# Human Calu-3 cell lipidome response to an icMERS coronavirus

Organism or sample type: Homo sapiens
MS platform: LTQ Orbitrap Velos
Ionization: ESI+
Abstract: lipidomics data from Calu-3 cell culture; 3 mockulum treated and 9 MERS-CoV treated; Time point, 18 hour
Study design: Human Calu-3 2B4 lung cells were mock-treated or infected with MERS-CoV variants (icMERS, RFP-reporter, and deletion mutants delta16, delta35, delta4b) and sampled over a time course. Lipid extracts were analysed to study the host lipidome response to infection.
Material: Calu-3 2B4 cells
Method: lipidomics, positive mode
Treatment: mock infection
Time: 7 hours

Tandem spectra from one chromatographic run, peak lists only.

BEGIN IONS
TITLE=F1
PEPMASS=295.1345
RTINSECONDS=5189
123.1403 88
125.0844 57
137.0982 91
139.1447 49
149.1301 59
177.1321 57
179.0301 193
181.1255 48
193.1606 83
207.1128 104
209.0584 54
211.1601 46
217.1583 49
219.1584 88
221.1161 115
233.1603 50
235.1536 306
237.1763 453
249.1523 134
251.1243 66
252.1907 47
253.1795 111
259.2390 87
267.1836 68
276.2803 80
277.1950 999
278.1531 160
END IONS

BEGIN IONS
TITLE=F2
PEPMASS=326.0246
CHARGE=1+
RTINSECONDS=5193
98.9836 120
223.9940 274
224.9781 501
249.9731 138
266.0046 76
266.9857 999
267.0097 208
267.9924 80
END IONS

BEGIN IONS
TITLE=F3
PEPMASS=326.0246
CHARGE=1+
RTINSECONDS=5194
133.1125 51
137.0804 55
163.0219 40
183.0024 56
196.9981 127
245.0830 105
250.9876 286
253.1467 54
267.0054 999
269.1186 46
285.1865 85
309.2059 225
310.3160 66
END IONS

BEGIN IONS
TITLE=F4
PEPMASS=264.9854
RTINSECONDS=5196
95.0575 46
109.0654 52
111.0555 42
123.1164 84
135.0693 58
137.0490 67
149.0952 71
151.0139 100
163.1947 63
191.2226 72
205.1287 110
207.0473 57
223.0437 45
229.2276 68
246.1897 91
247.1812 999
END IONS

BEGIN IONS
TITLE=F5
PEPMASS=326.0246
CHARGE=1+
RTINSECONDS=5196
223.9775 71
224.9781 347
266.0050 418
266.9883 999
END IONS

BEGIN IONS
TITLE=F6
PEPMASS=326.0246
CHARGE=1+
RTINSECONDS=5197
180.9828 40
237.1592 51
252.1754 41
265.0694 78
265.9640 999
266.9566 333
268.0536 56
284.2153 70
307.2451 166
308.1945 339
309.1868 117
END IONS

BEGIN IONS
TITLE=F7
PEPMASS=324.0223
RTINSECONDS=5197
222.9757 407
238.9991 41
264.0022 406
264.9861 999
END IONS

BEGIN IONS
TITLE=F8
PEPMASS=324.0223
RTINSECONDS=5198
137.1137 91
179.1063 190
180.0357 112
181.0156 98
193.2014 90
223.0703 69
225.1668 76
226.1846 62
235.1897 96
236.1286 100
238.9746 244
246.1423 82
263.1112 173
264.0468 794
265.0113 699
266.1858 168
267.1457 95
268.2381 60
277.3492 70
278.2447 96
280.3216 93
282.2881 112
287.1666 122
288.2240 87
289.2684 71
305.2524 681
306.2284 999
307.1498 325
END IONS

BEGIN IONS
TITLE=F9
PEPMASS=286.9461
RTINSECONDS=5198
104.9918 999
177.0671 80
END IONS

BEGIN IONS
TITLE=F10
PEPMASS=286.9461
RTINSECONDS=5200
104.8876 999
177.1832 65
204.9927 174
213.1727 93
227.0474 132
228.1233 45
228.9328 221
241.1439 47
243.1354 94
244.0767 64
245.1304 60
251.2701 43
258.8917 54
268.2148 105
269.2281 293
270.1855 68
END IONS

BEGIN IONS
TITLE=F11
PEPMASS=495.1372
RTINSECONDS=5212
259.0638 999
383.1391 91
439.2016 375
END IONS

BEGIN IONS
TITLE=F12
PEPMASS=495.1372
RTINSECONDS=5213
258.9958 999
383.1600 58
413.1861 84
421.2189 47
435.2093 127
437.2935 44
439.1598 789
476.5756 62
477.3629 193
END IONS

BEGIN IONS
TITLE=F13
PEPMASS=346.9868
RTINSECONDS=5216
123.1473 91
137.0840 65
151.0998 100
177.1113 72
185.0829 120
186.9893 235
195.0706 79
205.0952 84
207.2054 99
237.0779 108
247.1917 142
259.2469 193
264.9366 219
275.0652 96
285.3560 66
286.2268 124
287.1800 514
288.2279 73
289.1091 401
291.1352 98
301.2240 156
302.2021 156
303.2716 114
311.2232 89
319.3446 134
328.3173 286
329.3369 999
330.2948 240
END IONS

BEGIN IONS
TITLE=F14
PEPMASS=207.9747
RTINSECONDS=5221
70.0558 112
81.0196 372
83.0981 77
97.0812 91
99.0080 116
108.0811 179
110.0995 270
113.0768 87
122.8885 504
124.0443 57
125.0840 999
135.1271 160
136.1068 167
137.1621 551
147.1095 154
148.0902 167
150.9873 905
163.1360 456
163.9902 165
165.1970 709
166.0819 749
166.9925 420
170.0819 181
173.0856 101
176.9972 199
191.1302 795
193.1127 219
END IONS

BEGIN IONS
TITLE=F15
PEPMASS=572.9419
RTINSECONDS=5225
283.2277 92
311.2387 161
327.2149 107
350.3081 108
359.0259 98
369.2759 115
373.2079 98
433.1472 95
441.2894 205
443.3405 125
447.4888 96
457.4829 108
467.4488 90
485.4367 172
487.2939 155
488.2626 163
490.2919 100
491.1903 369
499.3311 283
512.4306 195
513.2911 631
514.5057 288
515.3649 344
529.5270 131
554.5255 526
555.5002 999
556.4326 166
564.2033 177
END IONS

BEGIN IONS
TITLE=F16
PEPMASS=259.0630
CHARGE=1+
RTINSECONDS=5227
133.1242 46
143.9922 62
149.1565 43
156.9242 413
172.8166 139
177.0708 207
185.0922 81
197.0255 48
198.1760 60
199.1377 229
200.1938 66
201.1939 99
211.1546 55
215.0795 152
216.1017 205
217.0461 999
231.2727 92
240.1988 64
241.1807 501
242.1837 263
END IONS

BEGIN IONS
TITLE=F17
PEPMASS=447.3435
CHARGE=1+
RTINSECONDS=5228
85.0622 278
99.0376 234
141.0448 820
148.9181 84
289.1031 999
307.1570 382
429.4211 86
END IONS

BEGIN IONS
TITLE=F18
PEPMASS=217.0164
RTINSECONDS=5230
115.0451 48
154.9579 409
157.0493 999
157.9265 42
171.1039 42
173.0478 390
175.0381 135
189.1379 42
199.0024 452
END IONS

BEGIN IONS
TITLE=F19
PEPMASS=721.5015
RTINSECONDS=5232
184.0748 129
438.3011 80
477.3514 84
479.4123 91
531.3892 83
591.4386 91
597.6219 194
603.1527 78
615.7347 123
617.5653 102
625.7180 81
633.6331 84
635.4699 141
636.3106 241
637.0676 117
639.4815 276
645.6600 99
647.6734 80
661.3727 400
662.7437 207
663.5745 308
677.6739 90
679.6113 101
685.4720 236
686.5986 109
702.9458 169
703.6868 999
704.6185 192
END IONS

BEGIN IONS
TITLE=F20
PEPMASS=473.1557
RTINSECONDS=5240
103.0750 107
104.9919 115
116.9673 154
128.9457 41
181.0838 71
195.0354 999
204.2608 41
211.0925 42
237.0819 218
296.9414 130
305.0934 128
320.9696 60
327.3723 45
361.1557 559
379.1491 41
385.2102 50
417.2173 643
429.1122 44
END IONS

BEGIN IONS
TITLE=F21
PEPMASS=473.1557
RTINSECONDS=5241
195.0639 74
236.9962 999
385.3509 40
388.0849 118
391.0485 100
399.3143 62
413.2220 204
415.2038 92
417.2272 833
429.3391 47
431.0392 42
454.3699 47
455.3340 293
456.3528 74
END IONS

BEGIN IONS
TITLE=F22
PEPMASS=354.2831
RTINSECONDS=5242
102.9855 999
175.0349 506
294.2532 53
336.3067 241
337.2216 320
END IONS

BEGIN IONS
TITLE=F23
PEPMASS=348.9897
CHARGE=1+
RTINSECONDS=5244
175.0351 51
185.0125 57
195.1491 59
223.2732 74
231.0725 72
233.1139 43
235.1869 82
243.0875 85
247.2254 74
261.2013 133
264.1458 50
267.0170 388
277.2791 72
285.1711 60
287.2484 74
288.2174 51
289.1501 310
291.1722 323
293.0435 62
303.2124 125
305.1427 87
306.0905 82
313.2747 61
321.3144 112
330.3167 110
331.2513 999
332.3092 49
340.1616 63
END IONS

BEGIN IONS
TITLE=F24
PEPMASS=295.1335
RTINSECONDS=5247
123.1143 108
137.0528 72
177.1725 42
179.1200 104
207.2367 50
209.1168 40
221.2169 86
235.1242 334
237.1226 364
239.1847 76
249.2340 104
251.1664 46
252.2388 41
253.2130 67
259.2620 101
267.2782 58
277.2290 999
278.1946 121
END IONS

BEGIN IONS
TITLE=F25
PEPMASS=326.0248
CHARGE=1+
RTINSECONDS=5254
98.9836 117
223.9939 284
224.9780 545
249.9732 140
266.0047 92
266.9856 999
267.0098 212
267.9921 80
END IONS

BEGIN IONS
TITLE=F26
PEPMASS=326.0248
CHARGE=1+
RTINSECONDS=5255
132.9576 45
136.9190 80
175.0331 40
197.1371 105
221.1558 40
245.0675 127
251.0173 194
253.1429 55
266.9781 999
269.1812 46
285.2030 71
291.2358 61
308.3244 88
309.2241 279
END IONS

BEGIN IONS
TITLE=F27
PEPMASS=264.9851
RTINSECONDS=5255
221.9917 73
222.9757 999
223.9773 300
247.2407 44
264.9859 769
END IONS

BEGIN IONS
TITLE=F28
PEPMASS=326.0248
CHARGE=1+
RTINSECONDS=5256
223.9773 67
224.9780 311
266.0049 405
266.9883 999
END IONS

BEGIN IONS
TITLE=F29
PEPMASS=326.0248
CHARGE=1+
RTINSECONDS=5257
211.0732 41
241.0308 72
265.1986 123
265.9764 999
267.0092 296
268.0280 102
284.1316 44
289.2376 55
290.2284 67
307.2044 276
308.1861 382
309.2275 127
END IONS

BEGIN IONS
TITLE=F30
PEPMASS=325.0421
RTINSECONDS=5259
165.1429 41
177.1742 43
181.0612 133
193.0729 152
207.1768 45
209.1635 45
211.1769 49
223.1580 43
237.1377 115
243.0954 77
251.1743 122
263.1865 71
264.1688 81
265.0243 999
265.9953 275
267.0647 217
268.3148 50
279.3098 63
281.1646 44
282.0706 53
283.2564 74
289.3396 147
306.2768 183
307.2180 845
308.1865 68
END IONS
